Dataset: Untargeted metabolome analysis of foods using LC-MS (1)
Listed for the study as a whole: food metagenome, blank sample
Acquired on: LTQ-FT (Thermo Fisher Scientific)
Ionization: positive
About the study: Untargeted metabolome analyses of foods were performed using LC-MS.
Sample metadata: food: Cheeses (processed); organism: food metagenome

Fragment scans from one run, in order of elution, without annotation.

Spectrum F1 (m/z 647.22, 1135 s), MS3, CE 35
# Ion m/z|rel_int
519.4968|200
564.3438|83
569.3746|128
583.2733|131
624.5227|66
629.5969|338
630.6040|74
632.9826|67
638.3063|999
638.9785|256

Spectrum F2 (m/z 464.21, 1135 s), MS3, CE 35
# Ion m/z|rel_int
355.9542|55
401.5222|70
420.2084|73
426.2747|289
427.8700|132
430.5965|79
436.3963|354
449.3756|116
454.9321|999
458.3723|149

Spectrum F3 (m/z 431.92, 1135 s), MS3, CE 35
# Ion m/z|rel_int
379.1561|421
380.1034|162
387.9311|999
394.5103|325
395.3962|94
416.8451|313
417.5003|136
419.9278|133
422.5186|293
425.9048|504

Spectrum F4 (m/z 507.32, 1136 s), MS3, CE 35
# Ion m/z|rel_int
387.9998|387
413.8185|275
444.7956|353
450.6863|298
469.6799|415
487.0680|292
492.5961|231
497.8122|999
498.4815|464
500.9775|280

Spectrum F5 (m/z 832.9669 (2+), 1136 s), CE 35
# Ion m/z|rel_int
647.2015|553
759.7123|443
808.4348|284
815.4254|363
824.2937|999
1283.7753|485
1292.8770|829
1293.9703|414
1411.7572|343
1412.7999|285

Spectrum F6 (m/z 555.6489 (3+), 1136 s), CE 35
# Ion m/z|rel_int
373.2409|168
500.8663|68
506.8969|508
519.4106|73
544.2037|74
573.9279|60
638.3388|78
647.2391|999
648.0674|48
759.7756|171

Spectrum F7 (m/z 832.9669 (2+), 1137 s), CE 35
# Ion m/z|rel_int
364.3271|376
373.1943|468
647.2297|648
759.7593|460
808.4584|494
824.0300|878
824.7238|817
857.5721|402
1292.8292|999
1293.8793|547

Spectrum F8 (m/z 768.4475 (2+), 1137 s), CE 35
# Ion m/z|rel_int
638.3104|225
647.1749|999
751.1926|278
759.5388|308
760.1882|365
857.5989|211
1154.6174|202
1282.8463|173
1292.7897|295
1293.8998|203

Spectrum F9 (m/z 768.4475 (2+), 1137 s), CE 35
# Ion m/z|rel_int
364.3981|171
638.4849|295
647.2139|999
751.3215|228
759.8353|889
760.5728|205
857.6693|231
1154.6143|199
1292.8856|310
1293.9004|209

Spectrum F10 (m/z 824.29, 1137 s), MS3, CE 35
# Ion m/z|rel_int
364.4031|999
553.4727|211
687.4667|287
711.8735|172
746.7654|155
761.2703|149
797.7675|352
806.1469|283
808.7935|348
815.3407|716

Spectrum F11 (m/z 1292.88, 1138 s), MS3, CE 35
# Ion m/z|rel_int
893.9368|67
1136.6096|47
1163.8199|320
1231.6913|88
1247.2129|68
1248.0248|52
1248.9707|232
1264.7418|115
1274.9099|447
1275.8403|999

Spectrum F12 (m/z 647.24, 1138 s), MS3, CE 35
# Ion m/z|rel_int
519.4688|254
562.5021|89
564.4227|122
569.9915|104
583.1799|123
629.3641|163
630.0897|98
633.2327|100
637.9865|465
638.6518|999

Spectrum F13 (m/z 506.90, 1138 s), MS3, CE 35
# Ion m/z|rel_int
226.1028|167
365.3442|367
372.8745|99
450.1660|225
464.3514|139
469.2531|541
491.7105|356
492.5467|114
495.2838|816
497.7532|999

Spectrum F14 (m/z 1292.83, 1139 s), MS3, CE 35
# Ion m/z|rel_int
1104.5476|52
1136.7751|58
1163.8442|297
1231.8689|55
1247.9678|146
1249.0283|170
1257.8176|49
1264.8378|94
1274.8602|466
1275.8461|999

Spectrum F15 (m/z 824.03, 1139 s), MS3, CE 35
# Ion m/z|rel_int
356.2761|664
364.4016|503
365.4851|728
373.2875|572
519.5791|531
638.5963|621
750.9676|999
759.6227|785
789.5860|475
815.7360|731

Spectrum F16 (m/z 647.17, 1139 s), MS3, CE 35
# Ion m/z|rel_int
254.1071|165
519.5209|512
520.7501|195
569.5482|240
591.6175|187
617.5887|154
629.2368|210
630.0330|404
637.9655|615
638.6387|999

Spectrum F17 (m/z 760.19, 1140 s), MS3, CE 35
# Ion m/z|rel_int
364.4018|999
638.5153|743
647.0944|180
675.1122|272
683.7769|155
687.3289|248
696.1349|174
742.5600|128
746.1786|141
750.7363|593

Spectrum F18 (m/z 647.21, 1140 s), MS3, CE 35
# Ion m/z|rel_int
511.5595|92
519.2620|128
520.2185|107
565.6721|98
569.7075|206
582.7255|142
616.4860|118
629.7480|443
638.3431|999
639.2344|297

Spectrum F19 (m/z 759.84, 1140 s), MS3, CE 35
# Ion m/z|rel_int
364.4065|913
581.6537|169
629.9886|186
638.5698|983
687.3157|302
704.7437|176
711.7439|254
742.5358|655
751.2366|999
752.0604|183

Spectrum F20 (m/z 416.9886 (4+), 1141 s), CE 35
# Ion m/z|rel_int
373.4889|32
380.4200|71
401.4100|69
408.4685|292
431.7866|92
464.2098|97
469.9381|48
506.9228|999

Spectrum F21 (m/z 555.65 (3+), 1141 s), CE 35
# Ion m/z|rel_int
373.2131|176
501.1819|84
506.9231|534
519.4554|96
544.4213|127
574.0692|107
638.3250|140
647.2438|999
648.0767|116
759.7670|245

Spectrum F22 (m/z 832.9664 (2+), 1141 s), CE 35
# Ion m/z|rel_int
647.2626|527
759.8076|613
808.4094|361
824.2809|999
857.6687|429
1146.6018|357
1283.6941|453
1292.8871|986
1293.9498|507
1411.8378|416

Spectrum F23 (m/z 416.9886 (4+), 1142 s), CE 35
# Ion m/z|rel_int
348.5201|40
380.5578|101
401.4627|63
408.5344|308
431.8676|88
464.2238|131
470.0152|78
506.9654|999

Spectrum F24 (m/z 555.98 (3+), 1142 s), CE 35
# Ion m/z|rel_int
373.2648|157
501.2269|93
506.9365|612
519.4313|99
544.1002|102
574.1480|114
638.3672|97
647.2691|999
648.0864|158
759.8162|223

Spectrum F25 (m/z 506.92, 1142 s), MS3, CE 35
# Ion m/z|rel_int
365.5529|177
450.1987|364
468.6661|272
469.5569|180
485.7966|185
491.7169|580
492.5327|131
495.2345|999
497.6076|994
500.6207|224

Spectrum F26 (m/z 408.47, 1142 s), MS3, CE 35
# Ion m/z|rel_int
241.1474|229
338.2126|495
339.3184|118
341.4407|883
344.5013|121
348.4502|999
375.0802|168
382.2979|110
396.8362|146
401.4358|642

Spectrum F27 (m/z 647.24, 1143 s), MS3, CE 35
# Ion m/z|rel_int
519.5576|110
564.4539|121
582.9922|73
617.9449|75
624.5952|143
629.5510|326
630.3647|63
633.1655|72
638.3314|999
639.1899|207

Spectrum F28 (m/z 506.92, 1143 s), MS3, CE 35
# Ion m/z|rel_int
365.2469|225
432.3755|249
450.2078|315
468.8628|696
488.9239|252
491.7704|734
492.4700|184
495.2184|814
497.6856|999
500.8628|235

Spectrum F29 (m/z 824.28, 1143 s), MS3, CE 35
# Ion m/z|rel_int
347.2639|438
364.3134|999
373.5663|172
476.8798|189
502.4517|212
507.4844|150
547.6760|201
638.5009|519
757.0245|167
815.2573|502

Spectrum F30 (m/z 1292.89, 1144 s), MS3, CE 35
# Ion m/z|rel_int
1163.7744|129
1231.8721|84
1233.6824|69
1247.6240|69
1248.7280|128
1250.8687|61
1257.8313|88
1264.9189|413
1274.8136|479
1275.9448|999
